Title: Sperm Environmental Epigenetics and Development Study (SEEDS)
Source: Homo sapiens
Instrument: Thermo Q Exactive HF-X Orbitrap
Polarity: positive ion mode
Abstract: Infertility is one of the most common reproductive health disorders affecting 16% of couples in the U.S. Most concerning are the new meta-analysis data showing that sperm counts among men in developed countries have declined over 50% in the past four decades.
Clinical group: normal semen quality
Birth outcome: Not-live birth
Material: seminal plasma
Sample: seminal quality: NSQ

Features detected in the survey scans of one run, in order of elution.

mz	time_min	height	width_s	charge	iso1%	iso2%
98.3044	10.19	9.9e5	7	-	-	-
407.1521	10.19	9.3e5	10	-	-	-
429.1580	10.19	7.7e5	7	-	-	-
331.1902	10.22	2.0e7	7	1	20	-
313.1796	10.22	1.1e7	7	1	21	-
387.1478	10.22	1.5e6	9	-	-	-
118.9791	10.24	2.0e7	47	1	2	-
136.9897	10.24	5.4e6	24	-	-	-
207.1356	10.24	4.0e6	6	-	-	-
176.9845	10.24	1.0e6	38	-	-	-
162.9892	10.26	3.3e6	25	-	-	-
154.9558	10.26	2.9e6	23	-	-	-
153.0339	10.26	9.9e5	86	-	-	-
181.0288	10.26	8.8e5	102	-	-	-
375.2141	10.29	1.9e7	6	1	21	-
498.2853	10.29	4.7e6	6	1	28	-
225.1097	10.29	2.4e6	7	-	-	-
391.1794	10.29	1.4e6	4	-	-	-
132.9583	10.31	1.5e7	25	-	-	-
424.2694	10.31	2.9e6	4	-	-	-
102.9703	10.31	1.1e6	24	-	-	-
395.2403	10.34	1.8e7	6	-	-	-
319.2267	10.34	1.1e7	4	-	-	-
355.2478	10.34	8.5e6	4	-	-	-
432.2745	10.34	6.5e6	6	1	26	-
337.2371	10.34	6.3e6	4	-	-	-
392.2430	10.34	4.0e6	5	-	-	-
247.1693	10.34	1.9e6	6	-	-	-
365.2321	10.36	2.0e7	4	1	28	-
347.2214	10.36	7.1e6	5	-	-	-
421.1896	10.36	4.3e6	7	1	27	-
261.1848	10.36	2.1e6	7	-	-	-
179.1043	10.36	1.2e6	14	-	-	-
255.1377	10.38	1.2e7	4	-	-	-
231.1378	10.38	1.1e7	4	-	-	-
349.2006	10.38	1.0e7	5	1	22	-
171.0804	10.38	6.7e6	4	-	-	-
91.0543	10.38	6.6e6	7	-	-	-
129.0699	10.38	6.5e6	7	-	-	-
201.1273	10.38	6.3e6	5	-	-	-
269.1898	10.38	6.2e6	5	-	-	-
128.0621	10.38	5.4e6	5	1	11	-
173.0961	10.38	5.2e6	5	-	-	-
195.1168	10.38	5.2e6	4	-	-	-
143.0856	10.38	4.6e6	5	-	-	-
145.1012	10.38	4.4e6	5	-	-	-
105.0699	10.38	4.3e6	5	-	-	-
171.1168	10.38	4.2e6	5	-	-	-
145.0648	10.38	4.0e6	5	-	-	-
115.0543	10.38	3.9e6	7	-	-	-
131.0856	10.38	3.8e6	7	-	-	-
159.0805	10.38	3.7e6	5	-	-	-
215.1066	10.38	3.5e6	5	-	-	-
185.1325	10.38	3.3e6	7	-	-	-
117.0699	10.38	3.2e6	7	-	-	-
255.1741	10.38	3.0e6	5	-	-	-
157.1012	10.38	2.9e6	7	-	-	-
107.0492	10.38	2.8e6	7	-	-	-
147.0805	10.38	2.6e6	5	-	-	-
159.1169	10.38	2.5e6	5	-	-	-
189.0910	10.38	2.4e6	5	-	-	-
271.1690	10.38	2.3e6	5	-	-	-
189.1274	10.38	2.3e6	5	-	-	-
133.1012	10.38	2.0e6	5	-	-	-
109.0649	10.38	1.9e6	7	-	-	-
121.0648	10.38	1.7e6	7	-	-	-
175.1118	10.38	1.6e6	7	-	-	-
439.1624	10.38	1.4e6	5	-	-	-
119.0856	10.38	1.4e6	7	-	-	-
153.0701	10.38	1.3e6	8	-	-	-
205.1219	10.38	1.3e6	8	-	-	-
165.0903	10.38	1.2e6	7	-	-	-
147.1169	10.38	1.1e6	7	-	-	-
221.1169	10.38	9.3e5	4	-	-	-
88.0850	10.38	8.3e5	10	-	-	-
279.1741	10.40	2.6e7	5	1	22	-
213.1273	10.40	2.1e7	4	-	-	-
405.1357	10.40	1.3e7	5	1	22	64
395.1803	10.40	1.3e7	5	1	20	-
83.2999	10.40	1.0e7	4	-	-	-
418.1434	10.40	8.2e6	7	-	-	-
389.1718	10.40	7.5e6	5	-	-	-
387.1252	10.40	7.2e6	7	-	-	-
78.7973	10.40	6.9e6	4	-	-	-
83.3007	10.40	6.8e6	4	-	-	-
185.0961	10.40	6.6e6	4	-	-	-
217.1222	10.40	6.4e6	5	-	-	-
203.1064	10.40	6.4e6	5	-	-	-
199.1117	10.40	5.1e6	5	-	-	-
187.1117	10.40	4.7e6	4	-	-	-
287.2003	10.40	3.9e6	7	-	-	-
386.1171	10.40	3.4e6	5	-	-	-
155.0855	10.40	3.4e6	5	-	-	-
241.1222	10.40	3.4e6	5	-	-	-
191.1066	10.40	3.4e6	4	-	-	-
436.1541	10.40	3.3e6	7	-	-	-
219.1379	10.40	3.3e6	5	-	-	-
409.1314	10.40	3.2e6	5	-	-	-
157.0649	10.40	3.2e6	4	-	-	-
223.1116	10.40	3.0e6	5	-	-	-
141.0699	10.40	3.0e6	8	-	-	-
133.0648	10.40	2.9e6	7	-	-	-
169.1012	10.40	2.9e6	5	-	-	-
123.0805	10.40	2.7e6	7	-	-	-
251.1792	10.40	2.7e6	4	-	-	-
183.1169	10.40	2.5e6	5	-	-	-
435.1688	10.40	2.3e6	7	-	-	-
404.1384	10.40	2.3e6	5	-	-	-
94.0414	10.40	2.1e6	7	-	-	-
404.1279	10.40	2.1e6	5	-	-	-
181.1012	10.40	2.0e6	5	-	-	-
450.1699	10.40	1.9e6	5	-	-	-
161.0961	10.40	1.9e6	7	-	-	-
201.0910	10.40	1.7e6	5	-	-	-
107.0856	10.40	1.7e6	7	-	-	-
377.1699	10.40	1.6e6	5	-	-	-
427.1595	10.40	1.6e6	7	-	-	-
229.1222	10.40	1.5e6	5	-	-	-
253.1584	10.40	1.4e6	7	-	-	-
93.0699	10.40	1.2e6	7	-	-	-
163.0754	10.40	9.5e5	10	-	-	-
93.2977	10.42	4.0e6	5	-	-	-
434.2901	10.42	9.5e5	14	-	-	-
118.1227	10.47	2.6e7	46	-	-	-
132.9583	10.47	1.3e7	29	1	2	-
127.0347	10.47	6.2e6	252	-	-	-
241.1409	10.47	2.9e6	8	-	-	-
193.1200	10.47	2.8e6	6	-	-	-
139.0547	10.47	2.2e6	119	-	-	-
120.9947	10.47	7.7e5	321	-	-	-
84.9597	10.50	8.2e6	49	-	-	-
134.9965	10.50	8.1e6	18	-	-	-
421.2559	10.50	5.9e6	5	-	-	-
345.2422	10.50	4.2e6	5	-	-	-
381.2633	10.50	2.5e6	5	-	-	-
209.1147	10.50	1.7e6	8	-	-	-
175.0257	10.50	1.4e6	133	-	-	-
163.9767	10.52	2.5e7	20	1	2	-
196.0029	10.52	2.3e7	20	1	5	-
168.9803	10.52	1.1e7	58	-	-	-
161.9814	10.52	1.6e6	250	-	-	-
237.1597	10.52	8.8e5	6	-	-	-
134.1176	10.55	1.5e7	210	-	-	-
417.2247	10.57	2.0e7	6	1	24	-
359.2215	10.57	1.3e7	6	-	-	-
236.0715	10.57	1.0e7	4	-	-	-
341.2110	10.57	7.7e6	9	-	-	-
214.0896	10.57	7.3e6	4	-	-	-
403.2107	10.57	5.2e6	6	1	20	-
421.2220	10.57	3.7e6	5	-	-	-
433.1899	10.57	3.1e6	9	-	-	-
421.1897	10.57	2.5e6	6	-	-	-
385.2002	10.57	1.5e6	6	-	-	-
405.2247	10.60	2.8e7	6	1	21	-
365.2321	10.60	8.2e6	6	1	24	-
297.1848	10.60	7.5e6	9	1	22	-
246.2427	10.60	5.3e6	4	-	-	-
347.2215	10.60	2.9e6	6	-	-	-
377.2307	10.62	6.8e6	7	1	20	-
407.2403	10.62	5.2e6	6	-	-	-
247.1691	10.62	8.8e5	15	-	-	-
257.1535	10.64	1.6e7	6	-	-	-
391.1790	10.64	1.3e7	6	1	26	-
353.2320	10.64	1.0e7	6	1	24	-
289.2161	10.64	8.8e6	6	1	22	-
271.2055	10.64	8.8e6	6	-	-	-
275.1640	10.64	6.9e6	6	-	-	-
423.2053	10.64	5.7e6	6	-	-	-
420.1593	10.64	5.6e6	4	-	-	-
389.1410	10.64	5.4e6	6	-	-	-
301.2160	10.64	4.6e6	6	-	-	-
281.1899	10.64	4.6e6	6	-	-	-
437.1846	10.64	3.5e6	4	-	-	-
319.2264	10.64	3.4e6	6	-	-	-
349.2372	10.64	3.1e6	6	-	-	-
93.8018	10.64	3.1e6	6	-	-	-
201.1274	10.64	3.0e6	7	-	-	-
409.1518	10.64	2.9e6	6	-	-	-
397.1961	10.64	2.9e6	6	-	-	-
347.1828	10.64	2.5e6	12	-	-	-
159.1169	10.64	2.3e6	6	-	-	-
117.0700	10.64	2.2e6	7	-	-	-
93.8027	10.64	2.1e6	6	-	-	-
391.1877	10.64	2.0e6	6	-	-	-
239.1430	10.64	2.0e6	7	-	-	-
229.1587	10.64	1.9e6	6	-	-	-
115.0543	10.64	1.9e6	7	-	-	-
388.1332	10.64	1.8e6	6	-	-	-
271.1691	10.64	1.8e6	7	-	-	-
394.2587	10.64	1.5e6	7	-	-	-
159.0805	10.64	1.5e6	7	-	-	-
289.1796	10.64	1.5e6	6	-	-	-
411.1474	10.64	1.3e6	6	-	-	-
275.2005	10.64	1.2e6	14	-	-	-
307.1904	10.64	1.1e6	8	-	-	-
205.1224	10.64	1.1e6	6	-	-	-
500.3007	10.69	5.9e6	6	-	-	-
498.2851	10.69	4.5e6	6	-	-	-
337.2370	10.69	9.8e5	6	-	-	-
419.2401	10.71	1.4e7	6	1	23	-
379.2476	10.71	3.9e6	4	-	-	-
361.2370	10.71	3.8e6	4	-	-	-
225.1096	10.71	3.0e6	6	-	-	-
325.2159	10.71	3.0e6	6	-	-	-
435.2053	10.71	1.9e6	7	-	-	-
349.1990	10.71	1.9e6	6	-	-	-
291.1953	10.71	1.0e6	13	-	-	-
273.1847	10.74	1.5e6	13	-	-	-
367.2478	10.76	1.3e7	6	-	-	-
423.2053	10.76	7.6e6	7	1	23	-
134.9965	10.76	6.7e6	7	-	-	-
263.2004	10.76	2.0e6	6	-	-	-
271.1691	10.76	1.8e6	6	-	-	-
441.1783	10.76	1.2e6	10	-	-	-
271.2054	10.81	2.0e7	6	-	-	-
275.1639	10.81	1.8e7	6	-	-	-
257.1533	10.81	1.6e7	6	-	-	-
289.2159	10.81	1.4e7	6	1	18	-
281.1897	10.81	1.4e7	6	-	-	-
397.1959	10.81	1.2e7	6	1	23	-
331.2264	10.81	1.2e7	6	-	-	-
407.1514	10.81	1.1e7	6	1	24	66
349.2370	10.81	1.0e7	9	1	25	-
93.8018	10.81	6.5e6	6	-	-	-
91.0542	10.81	5.8e6	6	-	-	-
129.0699	10.81	5.2e6	6	-	-	-
107.0492	10.81	4.6e6	6	-	-	-
420.1591	10.81	4.4e6	6	-	-	-
498.2849	10.81	4.1e6	6	-	-	-
201.1273	10.81	4.0e6	6	-	-	-
143.0856	10.81	4.0e6	6	-	-	-
93.8027	10.81	3.8e6	6	-	-	-
171.1168	10.81	3.7e6	6	-	-	-
107.0856	10.81	3.6e6	6	-	-	-
145.1012	10.81	3.6e6	6	-	-	-
229.1586	10.81	3.5e6	7	-	-	-
147.0805	10.81	3.3e6	4	-	-	-
105.0699	10.81	3.2e6	6	-	-	-
117.0699	10.81	3.2e6	6	-	-	-
131.0856	10.81	3.2e6	6	-	-	-
411.1471	10.81	3.1e6	9	-	-	-
406.1436	10.81	3.0e6	9	-	-	-
128.0621	10.81	3.0e6	6	1	12	-
261.1484	10.81	2.5e6	4	-	-	-
145.0648	10.81	2.5e6	6	-	-	-
189.1274	10.81	2.5e6	6	-	-	-
157.1012	10.81	2.4e6	6	-	-	-
187.1117	10.81	2.4e6	4	-	-	-
199.1117	10.81	2.4e6	6	-	-	-
133.0648	10.81	2.3e6	6	-	-	-
183.1168	10.81	2.3e6	9	-	-	-
205.1222	10.81	2.3e6	6	-	-	-
159.1169	10.81	2.3e6	6	-	-	-
406.1544	10.81	2.2e6	7	-	-	-
243.1378	10.81	2.2e6	6	-	-	-
476.1916	10.81	2.1e6	4	-	-	-
141.0699	10.81	2.1e6	4	-	-	-
159.0805	10.81	2.1e6	7	-	-	-
163.1117	10.81	2.1e6	6	-	-	-
438.1698	10.81	2.0e6	7	-	-	-
239.1429	10.81	2.0e6	7	-	-	-
259.1691	10.81	1.9e6	9	-	-	-
389.1413	10.81	1.9e6	6	-	-	-
185.1325	10.81	1.9e6	9	-	-	-
219.1379	10.81	1.9e6	6	-	-	-
94.0413	10.81	1.9e6	6	-	-	-
115.0543	10.81	1.8e6	9	-	-	-
119.0856	10.81	1.8e6	6	-	-	-
173.0961	10.81	1.8e6	6	-	-	-
155.0855	10.81	1.8e6	6	-	-	-
169.1012	10.81	1.7e6	7	-	-	-
177.1274	10.81	1.7e6	4	-	-	-
217.1223	10.81	1.6e6	9	-	-	-
233.1535	10.81	1.4e6	6	-	-	-
231.1379	10.81	1.3e6	4	-	-	-
147.1169	10.81	1.3e6	4	-	-	-
135.0805	10.81	1.2e6	6	-	-	-
452.1856	10.81	1.2e6	6	-	-	-
191.1066	10.81	1.2e6	7	-	-	-
377.2303	10.81	1.1e6	6	-	-	-
175.1118	10.81	1.1e6	12	-	-	-
133.1012	10.81	1.1e6	6	-	-	-
161.0961	10.81	9.9e5	7	-	-	-
359.2216	10.81	9.4e5	7	-	-	-
211.1481	10.81	8.3e5	14	-	-	-
417.2247	10.83	1.6e6	12	-	-	-
221.1147	10.83	1.4e6	6	-	-	-
466.3163	10.83	8.6e5	10	-	-	-
301.1409	10.83	8.4e5	15	-	-	-
173.0288	10.86	1.6e7	13	-	-	-
134.1176	10.86	1.5e7	9	-	-	-
446.2900	10.86	5.5e6	10	1	25	-
97.1012	10.86	8.4e5	35	-	-	-
365.2322	10.88	1.8e6	6	-	-	-
163.9766	10.91	2.4e7	15	-	-	-
407.2404	10.91	2.1e7	5	1	20	-
367.2478	10.91	5.9e6	8	-	-	-
262.2375	10.91	2.7e6	5	-	-	-
423.2054	10.91	2.4e6	15	-	-	-
448.3056	10.91	2.2e6	18	-	-	-
209.1512	10.91	1.4e6	5	-	-	-
500.3008	10.91	1.3e6	9	-	-	-
406.2281	10.91	1.2e6	8	-	-	-
419.2403	10.93	2.8e7	4	1	23	-
361.2371	10.93	1.4e7	4	1	23	-
343.2266	10.93	1.1e7	4	1	23	-
241.1409	10.93	1.0e7	6	-	-	-
379.2477	10.93	8.6e6	4	1	24	-
209.1148	10.93	5.0e6	6	-	-	-
325.2160	10.93	4.4e6	4	-	-	-
435.2055	10.93	4.3e6	4	-	-	-
187.1330	10.93	3.8e6	6	-	-	-
109.1013	10.93	2.9e6	8	-	-	-
349.1987	10.96	2.0e6	6	-	-	-
335.2215	10.98	2.4e7	6	1	21	-
299.2005	10.98	1.4e7	6	-	-	-
132.9583	10.98	1.1e7	6	-	-	-
391.1792	10.98	4.4e6	6	-	-	-
367.2091	10.98	1.4e6	6	-	-	-
407.1517	10.98	9.7e5	5	-	-	-
397.1964	10.98	9.2e5	5	-	-	-
118.1227	11.01	2.8e7	20	-	-	-
196.0029	11.01	2.4e7	62	-	-	-
173.0289	11.01	1.7e7	48	-	-	-
134.9965	11.01	7.7e6	33	-	-	-
268.1882	11.01	2.7e6	6	-	-	-
163.0754	11.01	1.6e6	8	-	-	-
194.0076	11.01	1.5e6	401	-	-	-
163.9767	11.06	2.5e7	23	-	-	-
421.2561	11.06	1.1e7	6	-	-	-
345.2423	11.06	6.8e6	6	-	-	-
179.1044	11.06	3.6e6	6	-	-	-
381.2635	11.06	3.5e6	6	-	-	-
480.2748	11.06	3.0e6	6	1	26	-
327.2318	11.06	2.9e6	8	-	-	-
363.2529	11.06	2.8e6	6	-	-	-
437.2213	11.06	2.8e6	6	-	-	-
157.1225	11.06	1.5e6	8	-	-	-
301.2161	11.06	7.8e5	8	-	-	-
163.1119	11.08	3.3e6	8	-	-	-
261.1097	11.11	1.1e7	6	1	14	-
197.1149	11.11	2.3e6	5	-	-	-
349.1984	11.14	5.6e6	6	-	-	-
273.1848	11.14	4.7e6	6	-	-	-
291.1954	11.14	2.5e6	6	-	-	-
482.2903	11.14	1.4e6	6	-	-	-
151.0053	11.16	1.9e7	25	-	-	-
237.1461	11.16	6.0e6	6	-	-	-
245.0784	11.19	3.5e6	9	-	-	-
349.1984	11.27	1.8e7	6	-	-	-
309.2059	11.27	9.4e6	11	1	18	-
399.2141	11.27	6.6e6	9	1	23	-
291.1953	11.27	5.7e6	6	-	-	-
273.1848	11.27	4.8e6	8	-	-	-
359.2215	11.27	3.5e6	9	-	-	-
377.2300	11.27	1.5e6	6	-	-	-
301.2160	11.27	1.4e6	6	-	-	-
323.2216	11.27	1.3e6	9	-	-	-
245.1899	11.27	1.1e6	9	-	-	-
275.2004	11.29	1.3e7	5	-	-	-
293.2109	11.29	1.1e7	5	-	-	-
311.2215	11.29	1.1e7	5	-	-	-
213.1461	11.29	7.0e6	6	-	-	-
231.1743	11.29	4.4e6	5	-	-	-
159.1169	11.29	1.9e6	5	-	-	-
177.1274	11.29	1.7e6	5	-	-	-
239.1252	11.29	1.3e6	5	-	-	-
209.1148	11.29	1.3e6	6	-	-	-
341.2110	11.32	1.9e6	9	-	-	-
149.0102	11.32	1.4e6	8	-	-	-
221.1511	11.32	1.2e6	5	-	-	-
245.0784	11.35	1.3e7	5	-	-	-
149.0233	11.35	3.6e6	8	-	-	-
177.0547	11.35	2.1e6	5	-	-	-
163.0391	11.35	1.6e6	8	-	-	-
223.0962	11.35	1.4e6	6	-	-	-
349.1984	11.37	2.2e7	5	-	-	-
273.1847	11.37	1.4e7	5	-	-	-
291.1953	11.37	8.0e6	5	-	-	-
239.1617	11.37	7.8e6	11	1	14	-
131.0857	11.37	1.8e6	6	-	-	-
181.0496	11.37	1.3e6	8	-	-	-
145.0496	11.37	1.2e6	11	-	-	-
116.9840	11.37	1.1e6	14	-	-	-
217.1799	11.37	8.8e5	8	-	-	-
421.2560	11.40	1.2e7	6	-	-	-
443.2040	11.45	6.7e6	5	-	-	-
385.2006	11.45	2.6e6	6	-	-	-
436.3058	11.45	2.0e6	6	-	-	-
168.0080	11.45	1.8e6	206	-	-	-
118.9791	11.48	1.9e7	9	-	-	-
134.1176	11.48	1.7e7	48	-	-	-
403.2114	11.48	1.3e7	5	1	22	-
182.0236	11.48	1.2e7	80	-	-	-
134.9965	11.48	7.7e6	9	-	-	-
161.0122	11.48	2.9e6	277	-	-	-
163.9767	11.50	2.5e7	16	1	4	1
168.9803	11.50	1.3e7	48	-	-	-
163.9875	11.50	1.0e7	80	-	-	-
255.1565	11.50	8.3e6	6	-	-	-
